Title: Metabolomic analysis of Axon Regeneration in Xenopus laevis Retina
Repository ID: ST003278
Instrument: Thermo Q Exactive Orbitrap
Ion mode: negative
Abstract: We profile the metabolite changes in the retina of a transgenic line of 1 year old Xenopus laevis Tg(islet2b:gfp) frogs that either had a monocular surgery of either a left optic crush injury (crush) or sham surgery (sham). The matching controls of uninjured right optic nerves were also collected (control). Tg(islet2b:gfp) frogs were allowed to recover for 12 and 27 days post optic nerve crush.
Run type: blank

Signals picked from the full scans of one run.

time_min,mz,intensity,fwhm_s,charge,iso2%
13.56,204.943,1.7e4,11,-,-
13.56,158.990,1.5e4,9,-,-
13.56,128.958,1.4e4,12,-,-
13.56,92.006,1.4e4,8,-,-
13.56,190.928,1.3e4,12,-,-
13.56,138.859,1.3e4,12,-,-
13.56,172.867,1.2e4,11,-,-
13.56,184.886,1.2e4,11,-,-
13.56,248.960,1.2e4,12,-,-
13.56,102.955,1.1e4,6,-,-
13.56,180.899,1.1e4,11,-,-
13.56,189.931,8.7e3,11,-,-
13.56,107.993,8.6e3,12,-,-
13.56,194.915,8.0e3,11,-,-
13.56,186.883,7.9e3,11,-,-
13.56,203.947,7.7e3,12,-,-
13.56,174.955,7.5e3,11,-,-
13.56,218.959,6.9e3,11,-,-
13.56,92.927,5.8e3,8,-,-
13.56,93.007,5.6e3,8,-,-
13.56,94.989,5.6e3,14,-,-
13.56,148.949,4.7e3,17,-,-
13.56,171.870,4.5e3,17,-,-
13.56,191.854,4.5e3,14,-,-
13.56,330.963,4.5e3,11,-,-
13.56,185.845,4.0e3,15,-,-
13.56,94.924,4.0e3,17,-,-
13.56,195.805,3.8e3,9,-,-
13.56,179.841,3.7e3,6,-,-
13.56,96.959,3.6e3,12,-,-
13.56,141.016,3.6e3,15,-,-
13.56,105.959,3.3e3,12,-,-
13.56,143.990,3.3e3,15,-,-
13.56,178.815,3.2e3,12,-,-
13.56,163.846,3.1e3,12,-,-
13.56,185.886,2.8e3,12,-,-
13.56,182.896,2.8e3,15,-,-
13.56,220.960,2.3e3,14,-,-
13.56,202.987,2.1e3,12,-,-
13.56,208.930,1.9e3,14,-,-
13.56,206.839,1.8e3,12,-,-
13.56,125.872,1.4e3,12,-,-
13.56,166.923,1.3e3,32,-,-
13.56,181.838,1.2e3,31,-,-
13.56,154.918,1.1e3,20,-,-
13.56,116.003,1.0e3,17,-,-
13.56,242.943,9.2e2,12,-,-
13.56,156.872,8.0e2,8,-,-
13.59,254.997,9.7e2,19,-,-
13.62,105.018,6.5e4,11,1,-
13.62,80.974,4.2e4,11,-,-
13.62,153.991,2.0e4,9,-,-
13.62,188.971,5.3e3,11,-,-
13.62,217.860,2.6e3,17,-,-
13.62,91.001,2.6e3,11,-,-
13.62,195.915,1.4e3,11,-,-
13.62,243.009,6.2e2,32,-,-
13.62,423.222,5.4e2,22,-,-
13.64,219.855,3.9e4,14,-,-
13.64,221.852,3.9e4,14,-,-
13.64,255.822,2.4e4,14,-,-
13.64,161.841,2.3e4,14,-,-
13.64,163.838,1.5e4,12,-,-
13.64,196.811,1.4e4,14,-,-
13.64,223.849,1.3e4,12,-,-
13.64,110.999,8.3e3,14,-,-
13.64,135.970,5.9e3,17,-,-
13.64,126.880,3.9e3,12,-,-
13.64,162.964,3.6e3,15,-,-
13.64,187.009,3.4e3,14,-,-
13.64,148.905,3.2e3,12,-,-
13.64,164.839,2.8e3,14,-,-
13.64,173.084,2.7e3,15,-,-
13.64,258.819,1.7e3,33,-,-
13.64,230.766,1.6e3,12,-,-
13.64,172.091,1.5e3,11,-,-
13.64,789.175,1.4e3,31,-,-
13.64,186.886,1.0e3,12,-,-
13.64,135.912,8.8e2,35,-,-
13.64,239.858,7.9e2,19,-,-
13.64,207.829,7.4e2,14,-,-
13.64,192.958,6.6e2,32,-,-
13.64,87.688,6.3e2,29,-,-
13.64,193.873,5.6e2,12,-,-
13.69,159.978,1.1e3,24,-,-
13.69,178.873,8.9e2,9,-,-
13.69,130.888,6.5e2,9,-,-
13.71,155.873,7.8e4,6,-,-
13.71,196.811,1.1e4,10,-,-
13.71,197.812,5.4e3,11,-,-
13.71,197.801,2.0e3,14,-,-
13.71,195.884,7.1e2,15,-,-
13.71,165.843,6.9e2,26,-,-
13.74,144.922,2.0e3,15,-,-
13.74,230.914,1.2e3,11,-,-
13.74,131.035,6.7e2,17,-,-
13.74,993.683,6.2e2,12,-,-
13.74,179.879,5.3e2,6,-,-
13.74,201.863,4.5e2,14,-,-
13.77,166.833,6.3e3,11,-,-
13.77,148.905,3.1e3,7,-,-
13.77,197.798,6.2e2,12,-,-
13.82,105.959,4.7e3,11,-,-
13.85,197.802,6.6e3,17,-,-
13.85,195.804,4.3e3,61,-,-
13.85,173.084,3.3e3,8,-,-
13.85,208.837,1.1e3,38,-,-
13.85,164.832,1.1e3,28,-,-
13.89,82.953,8.9e4,17,-,-
13.89,82.971,2.3e4,17,-,-
13.89,153.868,1.2e4,8,-,-
13.89,155.865,7.4e3,8,-,-
13.89,116.927,7.0e3,13,-,-
13.89,107.993,7.0e3,9,-,-
13.89,176.874,2.6e3,9,-,-
13.89,106.021,2.6e3,11,-,-
13.89,203.895,2.3e3,8,-,-
13.89,184.926,2.0e3,9,-,-
13.89,171.831,2.0e3,15,-,-
13.89,178.873,1.8e3,11,-,-
13.89,188.897,7.4e2,33,-,-
13.92,87.687,1.0e3,30,-,-
13.95,84.950,3.0e4,17,-,-
13.95,217.865,7.7e2,13,-,-
13.98,221.800,4.8e4,7,-,-
13.98,223.798,4.4e4,7,-,-
13.98,159.868,3.4e4,13,-,-
13.98,68.994,1.1e4,32,-,-
13.98,131.989,8.2e3,13,-,-
13.98,173.084,6.2e3,7,-,-
13.98,199.006,1.5e3,15,-,-
13.98,395.175,1.0e3,15,-,-
13.98,203.988,9.1e2,18,-,-
14.00,146.965,3.8e4,9,-,-
14.00,127.000,3.1e4,7,-,-
14.00,158.846,3.0e4,7,-,-
14.00,200.805,1.9e4,17,-,-
14.00,248.960,1.2e4,9,-,-
14.00,180.899,6.3e3,18,-,-
14.00,156.872,1.9e3,14,-,-
14.00,226.801,1.8e3,30,-,-
14.00,159.978,1.5e3,11,-,-
14.00,142.974,1.1e3,19,-,-
14.00,309.958,1.1e3,18,-,-
14.00,423.222,1.1e3,22,-,-
14.00,174.864,1.0e3,20,-,-
14.04,198.808,3.6e4,19,-,-
14.04,144.991,5.8e3,21,-,-
14.07,80.974,7.4e4,25,-,-
14.07,92.006,1.6e4,8,-,-
14.07,92.927,7.8e3,8,-,-
14.07,87.689,1.1e3,22,-,-
14.14,187.894,1.1e3,24,-,-
14.14,595.325,9.3e2,16,-,-
14.14,367.020,8.8e2,14,-,-
14.17,159.868,5.1e4,13,-,-
14.17,158.846,4.6e4,7,-,-
14.17,125.899,4.4e4,13,-,-
14.17,187.860,4.0e4,7,-,-
14.17,166.832,2.5e4,7,-,-
14.17,189.857,2.5e4,7,-,-
14.17,148.905,1.9e4,8,-,-
14.17,195.805,1.6e4,40,-,-
14.17,248.960,1.6e4,13,-,-
14.17,170.870,1.3e4,7,-,-
14.17,172.867,9.3e3,18,-,-
14.17,195.817,7.1e3,10,-,-
14.17,184.886,6.8e3,35,-,-
14.17,186.883,6.8e3,11,-,-
14.17,316.948,4.5e3,21,-,-
14.17,114.935,4.2e3,8,-,-
14.17,160.914,2.7e3,18,-,-
14.17,142.909,2.6e3,12,-,-
14.17,220.856,2.3e3,17,-,-
14.17,340.683,2.2e3,18,-,-
14.17,165.939,2.0e3,17,-,-
14.17,128.891,1.9e3,12,-,-
14.17,436.576,1.7e3,20,-,-
14.19,251.115,1.6e3,18,-,-
14.22,164.835,7.0e4,12,-,-
14.22,134.893,6.0e4,7,-,-
14.22,136.891,1.9e4,7,-,-
14.22,153.868,1.8e4,9,-,-
14.22,68.994,1.5e4,17,-,-
14.22,115.919,1.2e4,7,-,-
14.22,152.886,1.1e4,11,-,-
14.22,158.938,6.7e3,7,-,-
14.22,160.917,6.6e3,7,-,-
14.22,169.834,3.7e3,15,-,-
14.22,230.914,2.4e3,14,-,-
14.22,184.926,2.3e3,15,-,-
14.22,150.941,2.0e3,20,-,-
14.22,172.026,1.5e3,13,-,-
14.25,150.888,3.7e4,7,-,-
14.25,144.922,3.5e4,7,-,-
14.25,173.895,2.0e4,11,-,-
14.25,197.802,1.7e4,28,-,-
14.25,151.889,5.0e3,18,-,-
14.25,157.907,3.5e3,7,-,-
14.25,148.952,3.3e3,13,-,-
